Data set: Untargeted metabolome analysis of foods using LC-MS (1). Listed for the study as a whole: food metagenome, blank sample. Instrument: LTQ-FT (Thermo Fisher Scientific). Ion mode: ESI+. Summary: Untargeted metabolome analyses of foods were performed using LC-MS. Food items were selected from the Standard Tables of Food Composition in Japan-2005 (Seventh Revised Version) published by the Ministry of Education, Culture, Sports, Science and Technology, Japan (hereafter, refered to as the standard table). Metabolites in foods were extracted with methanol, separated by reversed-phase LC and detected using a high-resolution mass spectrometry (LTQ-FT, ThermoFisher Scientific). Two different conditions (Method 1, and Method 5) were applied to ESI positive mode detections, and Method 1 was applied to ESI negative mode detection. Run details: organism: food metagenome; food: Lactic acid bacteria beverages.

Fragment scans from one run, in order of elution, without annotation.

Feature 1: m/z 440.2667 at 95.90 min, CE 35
  '133.033','38'
  '195.051','22'
  '259.215','20'
  '270.948','17'
  '300.806','39'
  '328.318','11'
  '339.204','22'
  '353.407','45'
  '362.171','13'
  '365.253','25'
  '374.136','32'
  '387.278','11'
  '394.768','14'
  '405.050','15'
  '407.203','37'
  '408.176','50'
  '421.792','100'
  '425.262','34'

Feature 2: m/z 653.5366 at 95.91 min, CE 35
  '261.147','21'
  '369.381','45'
  '386.690','26'
  '402.150','80'
  '559.516','28'
  '599.561','31'
  '635.582','100'

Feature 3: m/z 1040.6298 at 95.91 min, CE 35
  '362.172','9'
  '365.109','4'
  '383.128','6'
  '399.318','4'
  '400.755','9'
  '419.186','4'
  '433.187','8'
  '521.191','11'
  '567.175','8'
  '609.481','17'
  '891.093','4'
  '896.621','5'
  '918.693','9'
  '919.457','6'
  '935.370','17'
  '1023.096','100'

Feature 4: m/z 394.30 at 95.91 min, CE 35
  '114.048','6'
  '149.169','5'
  '177.126','4'
  '193.131','5'
  '228.923','27'
  '252.998','5'
  '295.973','5'
  '321.845','18'
  '323.319','17'
  '341.677','10'
  '345.173','9'
  '358.374','3'
  '359.039','19'
  '376.336','100'
  '377.136','47'

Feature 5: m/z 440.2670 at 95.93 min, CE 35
  '149.039','9'
  '163.065','13'
  '165.037','9'
  '215.065','16'
  '245.287','15'
  '281.335','62'
  '295.315','16'
  '297.205','12'
  '339.207','12'
  '353.311','42'
  '356.004','11'
  '356.934','15'
  '386.922','49'
  '391.385','17'
  '405.227','41'
  '409.267','18'
  '422.322','100'
  '425.289','12'

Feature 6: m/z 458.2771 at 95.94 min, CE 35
  '133.067','5'
  '158.993','8'
  '200.071','3'
  '275.175','12'
  '331.763','5'
  '364.212','3'
  '368.012','3'
  '403.933','3'
  '417.001','6'
  '427.174','14'
  '439.214','6'
  '440.256','30'
  '441.285','100'

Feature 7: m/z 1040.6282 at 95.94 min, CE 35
  '311.130','12'
  '353.388','1'
  '419.288','6'
  '523.334','5'
  '551.502','10'
  '609.238','1'
  '715.434','3'
  '741.378','2'
  '757.646','2'
  '785.376','4'
  '810.267','1'
  '813.548','7'
  '919.442','8'
  '961.206','2'
  '979.103','9'
  '1023.372','100'

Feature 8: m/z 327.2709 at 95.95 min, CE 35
  '115.885','2'
  '138.171','3'
  '156.018','2'
  '171.074','2'
  '200.197','2'
  '213.965','4'
  '227.092','1'
  '228.192','8'
  '229.154','3'
  '250.224','4'
  '251.938','2'
  '264.036','1'
  '279.175','9'
  '282.269','2'
  '292.321','3'
  '297.183','8'
  '310.238','100'
  '311.161','5'

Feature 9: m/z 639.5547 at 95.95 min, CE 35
  '369.135','8'
  '371.386','28'
  '387.316','8'
  '389.259','100'
  '395.186','17'
  '407.205','16'
  '543.210','9'
  '554.347','10'
  '563.584','21'
  '572.166','16'
  '574.050','16'
  '578.753','10'
  '591.059','42'
  '597.473','9'
  '604.287','28'
  '611.663','36'
  '621.145','32'
  '622.358','29'

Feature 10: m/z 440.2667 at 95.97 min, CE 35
  '159.192','15'
  '170.103','12'
  '174.934','31'
  '189.200','25'
  '234.906','27'
  '237.052','9'
  '266.258','10'
  '277.048','12'
  '312.984','12'
  '327.294','25'
  '353.273','20'
  '354.923','12'
  '399.123','39'
  '405.420','25'
  '409.675','13'
  '421.216','33'
  '422.272','100'
  '425.149','11'

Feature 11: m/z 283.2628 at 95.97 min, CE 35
  '120.971','8'
  '135.126','8'
  '140.910','2'
  '143.125','4'
  '151.114','3'
  '165.029','10'
  '166.900','2'
  '177.051','6'
  '185.124','5'
  '199.176','4'
  '205.108','5'
  '209.097','2'
  '213.266','4'
  '225.084','12'
  '227.149','4'
  '241.165','2'
  '247.267','42'
  '265.232','100'

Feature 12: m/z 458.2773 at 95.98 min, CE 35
  '206.972','3'
  '262.111','3'
  '327.194','5'
  '367.147','3'
  '370.157','12'
  '390.809','4'
  '408.449','5'
  '409.124','5'
  '412.019','4'
  '413.383','3'
  '422.257','4'
  '423.375','9'
  '426.253','3'
  '427.029','8'
  '439.992','23'
  '441.311','100'
  '448.794','5'
  '455.276','3'

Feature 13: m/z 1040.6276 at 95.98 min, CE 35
  '329.171','11'
  '398.140','6'
  '417.160','16'
  '417.819','21'
  '441.533','29'
  '520.997','14'
  '566.466','12'
  '567.379','21'
  '594.313','26'
  '769.267','12'
  '787.229','32'
  '876.142','10'
  '892.425','29'
  '980.374','18'
  '1023.383','36'
  '1024.454','100'

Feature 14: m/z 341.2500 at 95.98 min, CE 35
  '109.085','3'
  '122.933','1'
  '164.153','2'
  '175.089','2'
  '189.153','2'
  '195.065','1'
  '249.127','1'
  '256.966','1'
  '294.220','2'
  '296.306','3'
  '298.210','1'
  '307.311','5'
  '325.251','100'
  '326.365','2'

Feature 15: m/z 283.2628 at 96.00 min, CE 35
  '82.898','3'
  '95.047','5'
  '106.980','3'
  '109.090','3'
  '120.922','4'
  '129.023','4'
  '133.025','5'
  '137.087','2'
  '155.035','3'
  '163.169','10'
  '165.058','9'
  '198.980','4'
  '213.081','6'
  '221.201','3'
  '225.134','8'
  '227.088','8'
  '247.298','49'
  '265.204','100'

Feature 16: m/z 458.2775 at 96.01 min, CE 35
  '149.091','6'
  '203.259','5'
  '213.016','5'
  '242.054','11'
  '246.023','4'
  '263.859','6'
  '270.249','11'
  '318.312','3'
  '329.148','7'
  '362.965','10'
  '371.048','5'
  '390.404','4'
  '394.758','6'
  '409.248','14'
  '412.085','8'
  '413.331','11'
  '426.986','8'
  '441.211','100'

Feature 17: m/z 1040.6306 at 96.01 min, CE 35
  '432.709','18'
  '459.248','12'
  '477.215','18'
  '485.256','14'
  '507.372','12'
  '548.871','22'
  '604.058','21'
  '647.911','29'
  '698.701','15'
  '759.508','12'
  '787.816','31'
  '848.418','24'
  '873.005','25'
  '917.841','10'
  '920.396','93'
  '980.504','31'
  '986.218','26'
  '1024.240','100'

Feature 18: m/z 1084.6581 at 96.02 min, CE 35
  '478.024','58'
  '484.738','46'
  '645.028','11'
  '1068.512','100'

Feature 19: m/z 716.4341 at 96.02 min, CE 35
  '234.222','4'
  '251.140','5'
  '328.820','3'
  '353.184','2'
  '390.291','3'
  '460.944','4'
  '463.537','2'
  '523.698','4'
  '525.363','3'
  '575.543','6'
  '576.877','4'
  '593.364','2'
  '595.393','23'
  '612.273','3'
  '637.229','2'
  '697.345','8'
  '697.955','3'
  '699.268','100'

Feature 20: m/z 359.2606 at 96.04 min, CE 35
  '123.088','1'
  '191.193','1'
  '233.166','1'
  '247.203','6'
  '251.286','24'
  '253.116','1'
  '265.217','8'
  '315.285','2'
  '323.327','2'
  '341.285','100'

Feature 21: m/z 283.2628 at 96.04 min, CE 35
  '96.966','3'
  '101.112','3'
  '115.077','4'
  '133.101','4'
  '135.033','16'
  '137.117','5'
  '143.169','4'
  '156.976','5'
  '163.080','4'
  '164.855','2'
  '171.132','4'
  '176.936','7'
  '199.094','5'
  '213.119','3'
  '225.005','8'
  '239.238','2'
  '247.195','40'
  '265.280','100'

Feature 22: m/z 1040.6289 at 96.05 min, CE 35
  '328.308','6'
  '329.189','6'
  '330.174','7'
  '355.272','8'
  '477.551','21'
  '519.247','6'
  '520.274','10'
  '612.476','7'
  '670.748','7'
  '771.106','12'
  '772.812','7'
  '804.662','21'
  '936.502','6'
  '956.706','9'
  '980.410','16'
  '981.318','25'
  '1023.194','24'
  '1024.367','100'

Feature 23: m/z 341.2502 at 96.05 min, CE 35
  '138.999','4'
  '143.116','2'
  '157.139','6'
  '159.158','5'
  '169.073','4'
  '173.077','5'
  '186.945','3'
  '203.219','4'
  '229.106','4'
  '245.127','2'
  '247.284','4'
  '251.282','3'
  '279.114','2'
  '281.349','4'
  '295.359','11'
  '305.159','17'
  '323.270','100'
  '324.237','3'

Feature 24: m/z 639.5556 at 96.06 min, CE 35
  '276.947','9'
  '375.316','9'
  '387.445','12'
  '389.427','65'
  '406.435','15'
  '407.270','18'
  '414.817','16'
  '510.205','10'
  '523.561','13'
  '539.421','13'
  '551.316','17'
  '565.497','12'
  '579.519','20'
  '595.060','12'
  '608.604','17'
  '611.396','24'
  '621.578','100'
  '622.529','11'

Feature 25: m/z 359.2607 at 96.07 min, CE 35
  '120.978','1'
  '132.862','1'
  '233.276','2'
  '251.188','32'
  '253.305','2'
  '265.153','13'
  '315.296','4'
  '341.275','100'

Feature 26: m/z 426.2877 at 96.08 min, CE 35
  '158.855','10'
  '169.073','31'
  '200.998','34'
  '245.273','14'
  '263.196','11'
  '265.153','13'
  '309.286','27'
  '330.083','16'
  '339.288','31'
  '366.085','20'
  '375.050','29'
  '376.793','14'
  '385.295','16'
  '406.964','4'
  '408.209','100'
  '409.275','49'

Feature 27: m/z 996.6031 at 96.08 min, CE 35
  '311.295','10'
  '329.374','27'
  '398.963','4'
  '441.094','4'
  '477.193','15'
  '521.271','4'
  '566.687','4'
  '652.724','8'
  '699.592','5'
  '741.198','4'
  '790.699','3'
  '825.594','3'
  '831.711','6'
  '875.373','60'
  '917.285','5'
  '928.201','4'
  '935.414','5'
  '979.301','100'

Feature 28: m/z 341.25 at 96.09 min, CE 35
  '116.979','2'
  '121.131','3'
  '143.102','5'
  '159.173','3'
  '169.015','5'
  '172.959','2'
  '183.030','2'
  '187.163','3'
  '200.049','3'
  '211.155','4'
  '229.042','2'
  '251.279','3'
  '255.284','2'
  '257.174','2'
  '295.018','3'
  '299.324','2'
  '305.119','5'
  '323.352','100'

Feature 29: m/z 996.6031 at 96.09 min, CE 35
  '330.281','34'
  '401.331','14'
  '417.146','34'
  '640.734','12'
  '655.592','10'
  '725.935','12'
  '741.209','19'
  '783.229','18'
  '788.277','45'
  '847.606','17'
  '875.618','96'
  '909.135','15'
  '961.686','13'
  '979.286','100'
  '980.298','94'

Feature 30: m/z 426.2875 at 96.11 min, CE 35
  '199.178','17'
  '227.928','4'
  '228.903','3'
  '255.254','13'
  '272.007','8'
  '281.047','13'
  '323.323','6'
  '326.114','5'
  '328.173','7'
  '372.021','3'
  '390.370','6'
  '390.985','6'
  '395.290','14'
  '406.669','4'
  '408.076','100'
  '411.216','10'

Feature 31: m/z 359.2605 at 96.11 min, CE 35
  '247.290','6'
  '251.314','38'
  '315.304','4'
  '323.281','1'
  '340.127','1'
  '341.257','100'
  '342.208','1'
  '350.014','1'

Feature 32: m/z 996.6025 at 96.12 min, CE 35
  '309.137','3'
  '329.128','5'
  '441.404','2'
  '477.027','2'
  '479.209','4'
  '564.640','2'
  '611.148','3'
  '655.411','3'
  '725.191','4'
  '769.438','3'
  '784.908','4'
  '847.139','3'
  '875.296','21'
  '891.304','2'
  '935.887','5'
  '977.997','6'
  '978.862','7'
  '979.482','100'

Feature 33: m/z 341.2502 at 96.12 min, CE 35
  '121.106','7'
  '123.088','3'
  '125.007','2'
  '130.922','2'
  '142.918','4'
  '169.172','2'
  '173.024','2'
  '195.071','3'
  '197.207','3'
  '211.108','4'
  '223.187','4'
  '247.274','3'
  '283.250','8'
  '293.294','3'
  '295.325','6'
  '313.358','3'
  '323.225','100'
  '332.399','2'

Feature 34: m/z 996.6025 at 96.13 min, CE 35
  '326.995','9'
  '329.347','14'
  '353.275','11'
  '461.029','9'
  '477.033','30'
  '478.130','23'
  '567.360','7'
  '611.454','14'
  '654.174','8'
  '680.854','7'
  '696.747','10'
  '801.143','7'
  '875.402','51'
  '876.246','14'
  '935.302','14'
  '962.266','8'
  '979.467','100'
  '980.398','92'

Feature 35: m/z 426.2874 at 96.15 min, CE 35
  '169.169','10'
  '230.030','8'
  '231.172','5'
  '265.323','8'
  '281.262','20'
  '282.058','12'
  '312.092','5'
  '339.195','21'
  '348.322','8'
  '359.244','5'
  '379.303','16'
  '380.057','9'
  '385.031','14'
  '390.898','20'
  '395.119','42'
  '406.022','13'
  '408.120','100'
  '409.404','14'

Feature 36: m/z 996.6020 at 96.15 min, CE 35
  '295.169','2'
  '327.364','5'
  '329.195','16'
  '352.821','4'
  '399.208','4'
  '419.418','5'
  '459.716','6'
  '477.374','15'
  '521.564','3'
  '530.951','5'
  '547.272','7'
  '567.506','2'
  '611.331','3'
  '671.416','4'
  '785.442','2'
  '875.296','21'
  '898.414','2'
  '979.445','100'

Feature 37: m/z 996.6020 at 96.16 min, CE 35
  '311.281','6'
  '329.135','40'
  '419.362','6'
  '441.239','9'
  '471.225','7'
  '477.139','10'
  '478.093','9'
  '593.255','4'
  '742.802','6'
  '772.222','18'
  '857.672','9'
  '875.464','45'
  '876.301','17'
  '909.194','4'
  '923.669','6'
  '960.986','7'
  '979.347','100'
  '980.470','77'

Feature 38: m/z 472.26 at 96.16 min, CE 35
  '142.859','13'
  '148.911','8'
  '185.106','7'
  '267.176','9'
  '307.203','10'
  '315.308','8'
  '341.345','10'
  '362.260','12'
  '363.263','13'
  '367.124','14'
  '423.201','24'
  '426.357','9'
  '427.908','9'
  '431.168','24'
  '436.509','11'
  '441.215','47'
  '454.257','100'
  '455.169','18'

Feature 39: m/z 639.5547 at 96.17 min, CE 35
  '264.264','9'
  '369.364','25'
  '371.196','14'
  '387.187','21'
  '389.368','100'
  '391.356','9'
  '411.205','11'
  '449.346','9'
  '558.442','34'
  '567.135','26'
  '574.367','7'
  '579.551','14'
  '583.199','19'
  '584.870','11'
  '598.180','31'
  '611.633','61'
  '621.560','99'
  '622.254','26'

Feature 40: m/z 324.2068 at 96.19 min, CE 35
  '212.149','3'
  '268.152','100'
  '306.277','2'

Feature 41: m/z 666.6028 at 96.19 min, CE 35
  '251.787','21'
  '287.314','15'
  '337.420','26'
  '343.237','15'
  '381.762','18'
  '447.354','26'
  '456.757','29'
  '572.305','28'
  '599.415','20'
  '600.691','21'
  '610.925','18'
  '617.325','56'
  '620.871','15'
  '624.949','15'
  '628.406','19'
  '632.408','40'
  '648.505','100'
  '649.142','24'

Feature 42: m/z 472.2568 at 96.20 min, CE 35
  '176.908','33'
  '193.904','20'
  '225.216','20'
  '284.148','43'
  '293.311','29'
  '335.253','17'
  '391.325','18'
  '395.301','21'
  '404.963','56'
  '409.430','21'
  '419.034','26'
  '421.108','19'
  '423.259','37'
  '426.273','32'
  '432.880','19'
  '441.203','100'
  '454.431','66'
  '455.210','51'

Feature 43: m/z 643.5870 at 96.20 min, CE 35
  '220.089','39'
  '314.002','21'
  '341.130','14'
  '362.363','27'
  '367.121','19'
  '380.941','34'
  '392.483','27'
  '402.062','34'
  '403.269','14'
  '411.121','29'
  '463.228','22'
  '469.894','34'
  '470.814','16'
  '482.527','30'
  '525.078','17'
  '527.670','50'
  '548.335','29'
  '625.258','100'

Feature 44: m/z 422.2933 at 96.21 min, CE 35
  '148.892','10'
  '155.126','8'
  '178.952','8'
  '215.240','20'
  '225.211','14'
  '261.230','31'
  '263.207','12'
  '265.260','78'
  '297.268','28'
  '311.308','13'
  '329.312','11'
  '355.202','47'
  '357.220','12'
  '373.066','58'
  '379.446','13'
  '386.908','65'
  '404.223','100'
  '405.337','13'

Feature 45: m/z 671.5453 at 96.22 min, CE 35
  '245.304','4'
  '265.278','15'
  '298.371','10'
  '379.424','4'
  '382.970','10'
  '401.440','7'
  '417.475','2'
  '418.457','1'
  '442.346','1'
  '484.825','4'
  '490.971','2'
  '537.423','6'
  '598.021','5'
  '604.319','2'
  '615.375','6'
  '635.389','5'
  '644.206','5'
  '653.537','100'

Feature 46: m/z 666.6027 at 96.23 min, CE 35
  '252.087','20'
  '282.887','19'
  '329.332','21'
  '336.341','27'
  '367.075','30'
  '391.479','24'
  '416.920','27'
  '428.957','36'
  '525.637','22'
  '530.320','25'
  '549.625','45'
  '550.870','47'
  '578.311','29'
  '599.543','38'
  '603.756','95'
  '635.111','19'
  '644.102','73'
  '648.188','100'

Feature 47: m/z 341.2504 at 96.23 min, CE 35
  '110.097','1'
  '161.171','2'
  '188.856','1'
  '192.809','1'
  '248.992','2'
  '269.273','3'
  '270.989','2'
  '273.085','6'
  '293.289','1'
  '297.155','3'
  '306.262','1'
  '307.297','4'
  '312.048','3'
  '325.245','100'

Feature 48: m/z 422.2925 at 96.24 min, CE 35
  '174.131','47'
  '215.198','42'
  '239.068','29'
  '265.240','69'
  '275.079','36'
  '311.374','40'
  '337.174','100'
  '355.286','54'
  '357.314','32'
  '364.195','30'
  '369.235','40'
  '372.708','33'
  '373.408','33'
  '376.691','40'
  '387.029','31'
  '391.035','32'
  '404.256','89'
  '405.184','61'

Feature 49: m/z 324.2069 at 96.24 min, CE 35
  '212.033','4'
  '268.173','100'
  '306.187','2'

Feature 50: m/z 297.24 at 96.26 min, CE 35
  '131.011','1'
  '138.925','4'
  '197.130','8'
  '239.253','13'
  '243.182','4'
  '253.293','2'
  '255.095','1'
  '261.125','3'
  '279.130','100'

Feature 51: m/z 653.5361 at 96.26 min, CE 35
  '215.056','3'
  '282.825','2'
  '355.190','2'
  '371.359','2'
  '387.258','2'
  '389.432','6'
  '403.439','7'
  '414.988','4'
  '443.663','4'
  '471.357','4'
  '507.498','3'
  '511.463','2'
  '561.610','2'
  '574.206','4'
  '589.528','3'
  '599.680','8'
  '635.655','100'
  '649.549','3'

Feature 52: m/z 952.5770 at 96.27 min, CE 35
  '353.414','10'
  '356.769','11'
  '372.736','11'
  '415.503','10'
  '459.690','15'
  '503.440','12'
  '520.786','21'
  '523.547','13'
  '547.508','10'
  '611.394','13'
  '701.284','29'
  '726.983','10'
  '787.364','21'
  '828.866','13'
  '831.207','55'
  '892.346','22'
  '934.850','100'
  '935.593','35'

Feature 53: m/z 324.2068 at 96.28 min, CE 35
  '212.030','4'
  '252.074','1'
  '268.224','100'
  '306.278','1'

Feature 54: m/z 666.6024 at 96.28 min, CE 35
  '229.269','28'
  '274.042','49'
  '307.370','25'
  '420.234','19'
  '483.578','37'
  '563.223','38'
  '575.498','67'
  '621.609','30'
  '625.466','37'
  '631.227','100'
  '648.603','39'

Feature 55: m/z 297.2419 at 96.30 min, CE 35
  '138.973','2'
  '197.123','8'
  '221.238','2'
  '224.989','1'
  '232.991','1'
  '237.112','2'
  '239.171','18'
  '242.837','2'
  '255.293','2'
  '261.156','3'
  '279.192','100'

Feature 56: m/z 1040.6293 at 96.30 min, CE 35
  '329.214','9'
  '353.320','10'
  '431.378','4'
  '441.440','4'
  '447.242','4'
  '477.221','15'
  '611.082','18'
  '681.542','10'
  '741.049','6'
  '756.140','3'
  '786.852','6'
  '891.435','4'
  '919.143','38'
  '935.416','10'
  '1005.566','3'
  '1021.698','7'
  '1022.801','38'
  '1023.484','100'

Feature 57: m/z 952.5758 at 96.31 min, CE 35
  '290.859','6'
  '441.156','6'
  '457.479','5'
  '477.197','8'
  '521.173','23'
  '567.389','10'
  '653.018','9'
  '697.548','12'
  '708.951','13'
  '727.419','6'
  '743.575','6'
  '812.581','6'
  '831.325','65'
  '865.620','7'
  '891.599','7'
  '916.989','8'
  '935.165','100'
  '935.806','70'

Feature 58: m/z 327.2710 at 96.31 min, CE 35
  '128.986','2'
  '129.892','2'
  '164.934','1'
  '173.929','1'
  '185.084','1'
  '185.947','2'
  '214.188','4'
  '227.247','3'
  '228.093','4'
  '240.130','1'
  '249.111','3'
  '250.274','3'
  '279.270','5'
  '282.311','4'
  '297.213','9'
  '300.220','3'
  '310.177','100'
  '311.044','4'

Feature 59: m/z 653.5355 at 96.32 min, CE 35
  '206.888','4'
  '329.188','2'
  '371.334','7'
  '383.246','6'
  '387.238','6'
  '389.300','2'
  '401.439','8'
  '403.406','4'
  '425.124','2'
  '444.722','3'
  '447.223','2'
  '471.446','8'
  '473.570','2'
  '491.255','4'
  '597.933','3'
  '599.738','4'
  '617.201','7'
  '635.606','100'

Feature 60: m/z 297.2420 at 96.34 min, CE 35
  '138.942','3'
  '197.014','6'
  '210.913','3'
  '221.266','3'
  '225.217','1'
  '237.130','3'
  '239.188','13'
  '243.164','3'
  '253.293','3'
  '261.091','4'
  '279.182','100'
